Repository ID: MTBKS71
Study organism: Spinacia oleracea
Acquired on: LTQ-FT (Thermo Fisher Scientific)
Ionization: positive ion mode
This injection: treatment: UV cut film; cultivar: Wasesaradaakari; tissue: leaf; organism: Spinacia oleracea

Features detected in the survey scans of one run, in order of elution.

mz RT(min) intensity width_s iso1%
1354.665 36.99 8.6e3 7 -
347.200 36.99 7.9e3 11 -
460.705 37.02 2.9e4 13 -
425.267 37.02 2.7e4 11 -
789.761 37.02 2.6e4 12 -
338.693 37.02 2.1e4 9 33
715.332 37.02 2.0e4 16 48
425.272 37.02 1.9e4 9 -
1054.405 37.02 1.8e4 11 -
497.311 37.02 1.4e4 9 -
1335.735 37.02 1.3e4 7 -
761.444 37.02 1.3e4 12 -
614.254 37.02 1.3e4 13 -
963.044 37.02 1.2e4 26 -
696.349 37.02 1.2e4 9 82
502.575 37.02 9.8e3 16 -
223.525 37.02 8.1e3 27 -
394.906 37.05 2.8e4 14 -
425.283 37.05 2.8e4 14 -
460.720 37.05 2.4e4 34 -
253.089 37.05 2.2e4 5 -
694.381 37.05 2.1e4 13 28
368.579 37.05 2.0e4 14 -
1052.408 37.05 1.6e4 9 -
368.572 37.05 1.4e4 19 -
345.541 37.05 1.4e4 13 -
325.218 37.05 1.1e4 11 -
325.212 37.05 8.7e3 20 -
327.698 37.05 8.4e3 11 -
1375.726 37.05 8.4e3 11 -
460.711 37.08 2.1e4 19 -
425.275 37.08 2.1e4 10 -
502.584 37.08 1.8e4 10 -
394.885 37.08 1.3e4 16 -
425.259 37.08 1.2e4 16 -
327.691 37.08 8.6e3 18 -
502.596 37.10 2.2e4 9 -
394.902 37.10 1.9e4 19 -
460.716 37.10 1.9e4 7 -
308.001 37.13 1.7e4 12 -
